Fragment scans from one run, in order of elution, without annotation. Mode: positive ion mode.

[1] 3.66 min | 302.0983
284.2753 (971), 266.2536 (385), 203.1821 (484), 166.1614 (602), 135.1114 (484), 114.1264 (564), 102.0899 (363), 95.0813 (621), 88.0756 (999), 83.0788 (604), 82.0762 (376), 81.0697 (483), 79.0572 (432), 70.0692 (523), 68.0500 (428), 67.0581 (461), 43.0535 (621), 42.0336 (365)

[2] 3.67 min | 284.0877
163.1453 (95), 138.1270 (88), 123.1134 (90), 121.0968 (96), 114.0902 (158), 109.1005 (122), 101.0685 (144), 96.0847 (121), 95.0848 (89), 93.0701 (117), 85.0682 (102), 83.0866 (159), 81.0715 (353), 69.0702 (431), 67.0557 (568), 55.0544 (999), 54.9863 (88), 41.0398 (154)

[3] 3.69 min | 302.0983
293.3185 (199), 284.2838 (999), 240.2676 (330), 216.1607 (228), 140.1447 (283), 132.0980 (427), 123.1143 (301), 106.0865 (270), 102.0896 (183), 101.0631 (300), 88.0763 (743), 83.0494 (518), 81.0704 (171), 71.0856 (924), 70.0668 (457), 62.0648 (182), 43.0580 (517), 41.0410 (519)

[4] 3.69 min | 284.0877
191.1532 (63), 133.1030 (102), 114.0951 (101), 99.0420 (87), 97.1039 (142), 95.0862 (301), 93.0720 (130), 91.0567 (158), 83.0867 (80), 83.0535 (81), 81.0699 (405), 79.0535 (116), 69.0720 (417), 67.0534 (179), 56.0529 (99), 55.0552 (999), 44.0509 (353), 41.0388 (120)

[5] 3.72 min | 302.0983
284.2738 (999), 284.1997 (154), 266.2626 (164), 258.2829 (742), 180.1660 (183), 113.0968 (149), 106.0873 (706), 102.0899 (237), 95.0869 (194), 88.0757 (927), 87.0369 (191), 86.0962 (367), 81.0689 (377), 71.0844 (511), 70.0677 (419), 68.0597 (143), 67.0517 (417), 43.0540 (249)

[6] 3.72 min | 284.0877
238.2577 (220), 147.1183 (241), 114.0898 (345), 109.0637 (216), 107.0869 (484), 97.0983 (239), 95.0862 (999), 93.0693 (293), 83.0872 (724), 81.0711 (686), 79.0537 (575), 69.0697 (242), 67.0541 (546), 55.0554 (725), 44.0498 (714), 43.0537 (299), 43.0190 (370), 41.0376 (323)

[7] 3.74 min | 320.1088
260.2470 (260), 258.2821 (620), 257.3224 (83), 257.2784 (326), 256.2643 (114), 208.1640 (184), 99.1093 (202), 99.0811 (665), 98.0711 (406), 95.0901 (999), 57.0501 (181), 56.0455 (314)

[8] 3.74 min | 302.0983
284.2939 (606), 284.2550 (652), 282.2416 (186), 266.2474 (180), 143.0676 (165), 135.1130 (269), 106.0879 (999), 102.0915 (683), 98.0974 (189), 97.1023 (168), 88.0763 (392), 85.0990 (247), 81.0708 (351), 71.0891 (265), 70.0688 (438), 67.0554 (173), 57.0702 (181), 43.0573 (295)

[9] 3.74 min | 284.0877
266.2450 (359), 114.0879 (168), 109.0994 (235), 107.0864 (184), 97.1022 (241), 95.0873 (446), 94.0745 (147), 93.0696 (260), 83.0868 (151), 81.0723 (282), 77.0408 (151), 73.0645 (159), 73.0294 (373), 69.0710 (999), 69.0370 (199), 67.0548 (287), 55.0554 (891), 43.0193 (318)

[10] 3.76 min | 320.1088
302.3116 (880), 258.2711 (744), 257.2812 (150), 257.2568 (183), 214.2393 (406), 157.0540 (360), 150.8291 (127), 88.0945 (150), 88.0731 (332), 86.1032 (999), 72.0870 (871), 57.0707 (307)

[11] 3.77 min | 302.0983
284.2892 (999), 266.2438 (110), 258.2798 (208), 212.1981 (131), 200.1613 (101), 121.1004 (251), 109.1028 (296), 106.0904 (342), 102.0925 (472), 95.0891 (444), 91.0481 (157), 88.0751 (173), 83.0825 (85), 81.0681 (109), 71.0906 (149), 70.0665 (426), 67.0557 (311), 57.0713 (754)

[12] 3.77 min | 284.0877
266.2453 (221), 133.0958 (115), 119.0865 (136), 114.0913 (298), 105.0710 (121), 101.0590 (143), 96.0803 (122), 95.0892 (632), 93.0698 (317), 83.0851 (487), 83.0499 (143), 81.0712 (333), 79.0575 (306), 69.0699 (204), 67.0557 (644), 56.0575 (131), 55.0557 (999), 55.0175 (141)

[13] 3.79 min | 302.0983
284.2924 (999), 267.2593 (97), 266.2531 (105), 258.2658 (39), 248.2410 (98), 240.2709 (189), 135.1068 (83), 124.0464 (95), 113.0971 (115), 106.0903 (81), 102.0922 (209), 91.0556 (201), 88.0726 (419), 85.1038 (229), 81.0708 (131), 71.0861 (59), 67.0570 (63), 55.0564 (251)

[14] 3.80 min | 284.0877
266.2486 (198), 168.1362 (185), 133.1016 (216), 112.1107 (252), 109.1021 (460), 95.0863 (999), 93.0712 (185), 91.0573 (199), 81.0713 (702), 79.0564 (549), 69.0721 (857), 67.0569 (455), 57.0709 (180), 55.0578 (608), 45.0373 (204), 43.0522 (294), 43.0191 (300), 41.0423 (232)

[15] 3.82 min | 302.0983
284.2895 (479), 284.2487 (732), 266.2422 (422), 153.1382 (344), 141.1259 (244), 130.1161 (197), 107.0894 (243), 106.0817 (224), 102.0968 (158), 95.0753 (136), 88.0759 (999), 81.0673 (231), 79.0548 (295), 71.0826 (223), 69.0761 (150), 60.0534 (129), 58.0699 (300), 57.0686 (263)

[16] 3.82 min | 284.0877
254.2462 (138), 119.0850 (132), 114.0901 (520), 109.1033 (227), 107.0863 (185), 105.0717 (187), 96.0792 (352), 95.0883 (611), 93.0706 (363), 81.0713 (589), 81.0313 (187), 69.0712 (229), 67.0555 (921), 57.0708 (186), 55.0544 (999), 44.0501 (164), 43.0202 (205), 41.0413 (213)

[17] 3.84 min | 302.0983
284.2915 (999), 266.2386 (327), 148.1474 (85), 148.1182 (155), 140.1387 (81), 114.0961 (362), 102.0927 (387), 88.0781 (318), 57.0667 (447)

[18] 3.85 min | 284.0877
133.1051 (176), 119.0835 (273), 114.0917 (404), 112.1098 (185), 111.1070 (231), 109.1028 (283), 97.0966 (328), 97.0659 (543), 95.0868 (487), 81.0716 (516), 73.0284 (205), 71.0468 (304), 69.0687 (451), 67.0557 (999), 57.0342 (226), 55.0558 (295), 44.0514 (170), 43.0200 (523)

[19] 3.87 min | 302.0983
287.3541 (75), 284.2663 (999), 168.1483 (692), 141.0858 (54), 106.0834 (213), 100.1015 (73), 97.0627 (358), 83.0872 (313), 72.0795 (238), 71.0826 (421), 55.0495 (165), 43.0532 (679)

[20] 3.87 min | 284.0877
266.2508 (189), 180.1733 (197), 114.0915 (281), 109.1065 (171), 107.0856 (267), 95.0878 (600), 85.0661 (222), 83.0864 (609), 83.0497 (181), 81.0699 (999), 79.0556 (586), 73.0260 (203), 71.0499 (170), 69.0700 (204), 67.0551 (550), 57.0310 (177), 55.0569 (545), 43.0185 (179)

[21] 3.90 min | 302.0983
284.2698 (350), 213.1481 (501), 151.1628 (131), 118.0882 (315), 84.0773 (362), 81.0669 (352), 70.0615 (155), 69.0744 (999)

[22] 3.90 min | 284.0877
155.0791 (313), 114.0913 (883), 113.1078 (307), 112.1158 (257), 98.1006 (307), 96.0784 (236), 95.0880 (402), 93.0685 (351), 81.0732 (404), 79.0535 (289), 77.0389 (194), 73.0298 (227), 70.0637 (212), 69.0725 (248), 67.0539 (728), 57.0736 (289), 56.0514 (299), 55.0546 (999)

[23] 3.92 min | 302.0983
284.2096 (290), 270.3006 (93), 270.2144 (655), 266.2833 (120), 266.2428 (171), 244.0083 (306), 123.1415 (217), 123.1169 (349), 106.1301 (97), 106.0832 (775), 67.0559 (999), 60.9616 (114), 44.0502 (128)

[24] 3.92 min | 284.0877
254.2525 (610), 249.9458 (225), 209.1644 (300), 119.0844 (229), 115.0835 (425), 96.0825 (287), 95.0840 (298), 93.0699 (570), 85.0629 (593), 83.0873 (402), 81.0720 (999), 80.9489 (331), 73.0277 (460), 69.0750 (236), 67.0523 (191), 53.0387 (349), 45.9550 (167), 43.0572 (494)

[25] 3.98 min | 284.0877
226.0218 (187), 171.8312 (38), 135.1240 (309), 114.0947 (390), 105.0743 (291), 96.0809 (174), 91.0525 (446), 81.1163 (103), 81.0721 (999), 69.0695 (374), 67.0539 (420), 55.0735 (60), 55.0210 (485), 45.0696 (46), 45.0332 (491), 43.9420 (49), 43.0569 (113)

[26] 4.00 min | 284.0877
180.1654 (229), 121.0886 (140), 115.9197 (54), 115.1428 (44), 114.0925 (999), 107.0884 (322), 105.0730 (107), 97.0637 (545), 96.0834 (463), 93.0673 (382), 80.0538 (158), 79.0842 (83), 79.0513 (288), 71.0958 (70), 71.0499 (547), 69.0698 (785), 67.0522 (412), 55.0535 (95)

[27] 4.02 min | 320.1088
229.9418 (102), 228.1932 (234), 174.0116 (60), 91.0545 (999), 90.0677 (211), 73.0800 (55), 58.0658 (607)

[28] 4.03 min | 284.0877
264.1937 (131), 228.2069 (102), 161.1336 (87), 150.1228 (96), 115.0950 (52), 114.0905 (999), 97.0620 (128), 96.0826 (293), 95.0852 (195), 93.0980 (26), 93.0671 (101), 81.0705 (426), 79.0598 (82), 69.0719 (111), 58.0646 (158), 56.0473 (95), 55.0193 (23), 41.0398 (183)

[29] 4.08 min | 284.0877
266.2320 (131), 126.1260 (354), 114.1488 (70), 114.0911 (999), 112.1084 (439), 105.0711 (637), 96.0763 (240), 95.0833 (117), 91.0605 (280), 81.0744 (402), 79.0577 (474), 70.0648 (148), 67.0512 (409), 58.0641 (341), 57.0343 (457), 55.0567 (275), 43.0528 (108), 42.0346 (314)

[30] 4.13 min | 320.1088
228.2321 (165), 162.1900 (43), 162.1445 (197), 91.0528 (999), 86.1057 (129), 58.0632 (161)

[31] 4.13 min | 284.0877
266.2284 (48), 142.1509 (84), 142.1269 (247), 124.1138 (122), 117.0641 (197), 114.0923 (999), 113.0937 (73), 107.0865 (82), 96.0809 (48), 79.0528 (284), 70.0743 (179), 69.0714 (194), 67.0585 (61), 60.0856 (47), 57.0345 (189), 56.0481 (164), 55.0525 (70), 43.0527 (175)

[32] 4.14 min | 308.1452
160.1099 (999), 145.0891 (207), 144.0775 (205), 135.0015 (153), 123.0953 (70), 123.0635 (127), 122.1067 (48), 122.0574 (267), 95.0479 (251)

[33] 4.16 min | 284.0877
123.1074 (135), 115.1330 (70), 114.0930 (999), 112.1146 (150), 109.1027 (130), 105.0744 (52), 96.0839 (667), 93.0681 (214), 83.0867 (290), 81.0673 (147), 79.0546 (556), 70.0676 (225), 69.0681 (380), 67.0779 (80), 67.0582 (245), 45.0327 (189), 43.0553 (211), 43.0180 (184)

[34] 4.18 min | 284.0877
223.9014 (24), 125.1538 (22), 125.0962 (195), 115.0702 (45), 114.0910 (999), 113.1144 (239), 112.1136 (39), 98.0573 (72), 81.0712 (72), 69.0711 (61), 43.0443 (38), 43.0177 (268)

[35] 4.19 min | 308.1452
275.3344 (25), 160.1100 (999), 145.0868 (259), 144.0811 (193), 136.0784 (29), 122.0603 (181), 108.0420 (146), 55.0765 (32), 55.0519 (178)

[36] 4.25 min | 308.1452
160.1136 (999), 123.0657 (149), 122.1624 (70), 122.1329 (66), 122.0619 (944), 95.0869 (351), 95.0449 (290), 94.0418 (57)

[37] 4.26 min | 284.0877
209.1666 (162), 208.1828 (136), 121.1012 (25), 115.0946 (74), 114.0917 (999), 113.1087 (189), 107.0869 (41), 96.0772 (359), 68.0526 (195), 58.0742 (94), 46.0299 (24), 43.0555 (139)

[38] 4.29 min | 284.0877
225.2496 (77), 225.2037 (278), 224.2065 (249), 114.0889 (999), 113.1078 (174), 97.0808 (544), 94.1010 (61), 85.0679 (104), 81.0700 (384), 71.0864 (130), 67.0547 (47), 57.0695 (199), 57.0326 (398), 55.0518 (213), 41.0383 (413)

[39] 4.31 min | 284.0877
150.1364 (66), 114.9765 (36), 114.9373 (80), 114.0902 (999), 105.0850 (31), 99.0907 (75), 96.0786 (355), 95.0842 (106), 93.0698 (102), 91.0538 (141), 83.0858 (29), 83.0509 (42), 82.0756 (116), 69.0720 (327), 58.0608 (166), 57.0708 (211), 56.0578 (338), 41.0416 (104)

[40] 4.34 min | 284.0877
225.2062 (172), 172.1009 (155), 146.9887 (44), 125.9327 (47), 114.0922 (999), 108.0939 (141), 107.0904 (252), 98.0663 (380), 97.1182 (47), 97.0865 (214), 84.0832 (116), 83.0822 (213), 79.0599 (77), 77.0374 (311), 70.0818 (40), 70.0592 (48), 69.0730 (606), 67.0555 (331)

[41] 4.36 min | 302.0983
243.2677 (58), 243.1747 (999), 242.1919 (140), 225.1508 (53), 224.1903 (54), 224.1487 (167), 185.1526 (59), 185.1090 (229), 176.1159 (140), 157.1185 (85), 139.1349 (440), 122.1500 (56), 122.0989 (106), 69.0709 (370), 42.0333 (381)

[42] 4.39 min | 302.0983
254.2873 (154), 243.1785 (999), 242.1624 (38), 230.0364 (29), 225.1623 (100), 185.1217 (32), 166.1283 (58), 140.1064 (35), 139.1105 (122), 83.0878 (53), 58.0691 (59)

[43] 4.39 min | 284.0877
225.2041 (274), 122.1029 (254), 121.1039 (140), 114.0919 (999), 113.1074 (122), 107.0858 (231), 97.0996 (113), 96.0807 (212), 94.0762 (503), 86.0636 (188), 84.0905 (223), 81.0705 (103), 79.0528 (128), 70.0715 (97), 60.0787 (215), 58.0658 (483), 56.0583 (166), 41.0380 (320)

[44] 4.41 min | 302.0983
266.2532 (44), 243.1772 (999), 242.1800 (337), 225.1630 (119), 224.1660 (38), 186.1152 (79), 139.1331 (26), 122.1046 (64), 114.0924 (97), 97.1064 (142), 81.1036 (21), 81.0733 (108)

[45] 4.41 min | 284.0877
224.2041 (535), 145.1075 (138), 114.0882 (590), 112.1100 (212), 95.0814 (203), 94.0780 (399), 93.0710 (208), 92.0547 (187), 83.0823 (177), 79.0525 (435), 71.0848 (264), 70.0704 (421), 69.0692 (508), 68.0650 (120), 67.0570 (487), 55.0562 (999), 46.0686 (241), 41.0393 (259)

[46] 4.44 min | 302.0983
244.0981 (26), 243.1854 (999), 242.1779 (372), 241.9563 (38), 240.8465 (43), 225.1671 (532), 197.1313 (203), 185.2038 (31), 185.1681 (50), 185.1180 (364), 140.0286 (34), 139.1178 (27), 138.1259 (25), 125.0159 (114)

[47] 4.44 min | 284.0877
209.1939 (95), 209.1638 (187), 198.1398 (402), 115.0946 (370), 114.0942 (640), 107.0905 (439), 99.0647 (342), 94.0751 (285), 93.0660 (263), 83.0849 (630), 82.0821 (318), 81.0725 (290), 80.0947 (102), 80.0566 (381), 79.0581 (312), 67.0769 (118), 67.0562 (307), 55.0546 (999)

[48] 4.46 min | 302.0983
246.1567 (30), 244.7215 (40), 244.1991 (69), 244.0141 (21), 243.1797 (999), 242.1749 (488), 236.0086 (25), 225.1678 (277), 224.1557 (29), 185.1186 (104), 167.1302 (222), 142.8974 (35), 140.1172 (62), 138.1244 (57), 121.1018 (24)

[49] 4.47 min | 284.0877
227.9760 (39), 227.8473 (60), 224.1951 (189), 209.1551 (241), 151.0641 (81), 115.0975 (223), 114.0893 (474), 96.0803 (646), 95.9346 (99), 95.0834 (272), 93.1317 (54), 93.0664 (819), 83.0820 (450), 80.0631 (92), 67.0558 (958), 58.0678 (999), 55.0547 (315), 43.0177 (185)

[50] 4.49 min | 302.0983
243.1810 (999), 242.1787 (422), 226.1954 (173), 225.1659 (120), 224.1617 (77), 186.9921 (34), 185.1096 (30), 149.0921 (107), 140.1148 (324), 139.1223 (76), 99.1069 (175), 57.0720 (188)

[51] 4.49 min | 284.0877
225.2052 (107), 224.2062 (44), 114.0921 (999), 96.0792 (315), 83.0870 (151), 82.0746 (111), 81.0694 (207), 67.0524 (177), 60.0832 (104), 58.0635 (238), 56.0569 (214), 55.0614 (217)

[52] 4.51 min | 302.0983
243.9423 (29), 243.2999 (37), 243.1788 (999), 242.9663 (30), 242.1820 (182), 241.2262 (37), 224.1693 (94), 185.9686 (25), 185.1082 (88), 150.0978 (103), 139.1147 (65), 131.0893 (81), 108.0902 (87), 94.0699 (139), 81.0715 (46), 60.0880 (99), 58.0687 (30), 45.0318 (65)

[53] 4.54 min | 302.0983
245.9548 (67), 244.8068 (38), 243.1805 (999), 242.1768 (217), 154.0702 (23), 142.1696 (23), 139.1089 (86), 112.1200 (232)

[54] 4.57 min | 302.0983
243.9597 (114), 243.2828 (48), 243.1757 (999), 242.1697 (383), 240.3013 (43), 240.2303 (343), 225.1516 (172), 224.1705 (342), 123.1157 (400), 83.0494 (315)

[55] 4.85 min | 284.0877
244.8604 (75), 229.2689 (43), 220.2083 (223), 206.1866 (625), 164.1431 (73), 124.0836 (430), 114.0936 (999), 102.1259 (65), 102.0924 (432), 96.0801 (41), 85.1215 (39), 85.0654 (470), 68.0556 (434), 44.0471 (79), 44.0147 (434)

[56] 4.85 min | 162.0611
147.9393 (40), 146.0985 (999), 145.0860 (44), 132.0013 (55), 131.0741 (246), 130.0672 (57), 105.0658 (111), 91.0580 (150), 77.0438 (32), 57.0890 (55)

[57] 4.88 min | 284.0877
220.2020 (135), 208.2625 (35), 208.1823 (204), 206.1881 (999), 150.1286 (293), 137.1172 (130), 134.1030 (67), 114.0887 (116), 96.0766 (425), 95.0799 (73), 73.0299 (267), 69.0740 (320), 45.0687 (35), 45.0542 (97)

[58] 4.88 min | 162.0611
146.0952 (999), 146.0190 (37), 145.0856 (47), 131.0771 (230), 130.0627 (254), 121.0818 (64), 77.0425 (26)

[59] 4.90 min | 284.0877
225.2114 (365), 220.1988 (481), 209.1575 (140), 207.9083 (95), 206.8966 (44), 206.1929 (999), 164.2076 (51), 164.1427 (359), 136.1103 (233), 114.0960 (124), 108.1059 (72), 108.0841 (150), 94.0671 (457), 41.0402 (302)

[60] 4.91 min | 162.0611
147.0989 (51), 146.0974 (999), 145.0880 (46), 132.0696 (27), 131.1748 (30), 131.0699 (882), 130.0652 (148), 116.0516 (82), 104.0477 (30), 103.0564 (144), 91.0558 (28)

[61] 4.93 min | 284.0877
266.2461 (101), 221.2164 (108), 220.2037 (193), 206.1900 (999), 178.1521 (28), 175.1109 (101), 123.1034 (101), 121.0652 (85), 114.0893 (177), 77.0343 (39), 60.0827 (74), 41.0364 (70)

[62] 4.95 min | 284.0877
220.2126 (106), 209.1687 (57), 207.0970 (26), 206.1896 (999), 178.1561 (52), 163.8800 (20), 122.0964 (37), 117.9599 (26), 114.0885 (230), 109.0877 (29), 96.0871 (69), 95.0779 (139), 93.0674 (30), 77.0385 (41), 69.0692 (27), 58.0638 (57), 43.0553 (120), 41.0386 (109)

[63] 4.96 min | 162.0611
160.1113 (21), 147.1021 (43), 146.0974 (999), 145.0898 (47), 144.0811 (34), 131.0750 (398), 130.0667 (149), 105.0725 (33)

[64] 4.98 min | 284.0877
224.2102 (24), 221.2112 (58), 220.2071 (147), 206.1908 (999), 164.1461 (140), 150.1275 (54), 136.1113 (39), 123.1063 (53), 114.0858 (26), 98.0952 (48), 95.0771 (95), 81.0681 (81), 80.0492 (92), 57.0685 (108)

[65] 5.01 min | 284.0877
220.2069 (430), 206.1896 (999), 178.1530 (43), 166.1615 (28), 164.1443 (170), 152.1428 (26), 150.1294 (21), 125.1158 (49), 122.1049 (106), 114.0881 (131), 113.1106 (74), 71.0897 (112), 69.0674 (43), 60.0835 (28)

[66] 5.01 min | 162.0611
147.1069 (29), 146.0970 (999), 145.0873 (60), 144.0835 (30), 131.0746 (599), 130.0644 (133), 116.0466 (25), 105.0698 (56), 78.0501 (28), 77.0401 (21)

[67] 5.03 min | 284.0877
220.2061 (276), 220.1180 (39), 220.0626 (29), 207.1995 (96), 207.1017 (24), 206.1907 (999), 190.1609 (57), 179.1547 (31), 178.1615 (46), 164.1468 (213), 150.1238 (98), 122.0968 (60), 114.0902 (424), 110.1003 (91), 108.0884 (48), 97.0886 (68), 95.0714 (72), 60.0793 (79)

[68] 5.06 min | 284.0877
220.2136 (128), 206.8250 (28), 206.1909 (999), 204.1704 (42), 179.1644 (56), 164.1442 (42), 138.1338 (50), 137.1198 (61), 123.1033 (33), 114.0872 (166), 98.1008 (44), 96.0794 (27), 94.0641 (37), 60.0805 (77), 58.0639 (42)

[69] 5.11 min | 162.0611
147.1050 (47), 146.0972 (999), 145.0908 (54), 131.1759 (20), 131.0736 (510), 130.0653 (102), 116.0483 (25), 105.0683 (21), 77.0393 (30)

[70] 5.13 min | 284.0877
221.2089 (60), 220.2058 (118), 209.7574 (46), 206.8606 (36), 206.1925 (999), 165.1421 (65), 164.1459 (156), 150.1337 (86), 137.0223 (38), 123.1048 (32), 114.0882 (214), 111.1070 (61), 110.0913 (64), 96.0807 (113), 69.0751 (130), 60.0810 (132), 44.0502 (129), 41.0368 (82)

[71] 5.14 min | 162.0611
147.1071 (46), 146.0971 (999), 145.0888 (48), 144.0817 (24), 131.1763 (20), 131.0741 (533), 130.0653 (154), 105.0706 (43), 77.0370 (22)

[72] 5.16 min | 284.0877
254.1779 (103), 220.2065 (350), 218.1805 (61), 206.1911 (999), 192.1789 (32), 164.1440 (78), 138.1350 (27), 122.0935 (163), 114.0873 (75), 110.1372 (21), 110.1011 (80), 98.0928 (70), 93.0730 (101), 79.0514 (85), 60.0813 (422), 58.0668 (60), 44.0155 (139)

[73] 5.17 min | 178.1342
178.1316 (999), 146.1009 (516), 135.0870 (498), 133.0755 (196), 131.0724 (195), 122.0848 (306), 121.0767 (330), 110.0906 (776), 108.0824 (362), 107.0749 (306), 105.0755 (311), 91.0573 (230), 71.0541 (249), 70.0676 (333), 67.0572 (464), 58.0629 (397), 50.0132 (369), 44.0501 (452)

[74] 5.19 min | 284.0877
220.2037 (174), 206.1923 (999), 164.1452 (275), 150.1316 (205), 123.1006 (46), 122.0990 (23), 108.0856 (31), 106.0646 (43), 96.0806 (31), 91.0556 (52), 85.1016 (68), 60.0826 (150), 57.0706 (94)

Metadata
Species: Colostethus imbricolus
MS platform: 6520 Quadrupole Time-of-Flight LC/MS
Study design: Skin extracts of the poison frog Colostethus imbricolus were analysed by LC-QTOF on an SB-CN column to test for tetrodotoxin (TTX) and its analogues, using a TTX standard as reference. Runs cover pooled skins, arm and leg sections of one frog, and TTX standards with two gradient methods.
Method: 30 min gradient
Material: skin (three frogs pooled)
Dataset: Colostethus imbricolus - SBCN column
Keywords: TTX, Dendrobatoidea, Poison frogs, Alkaloids
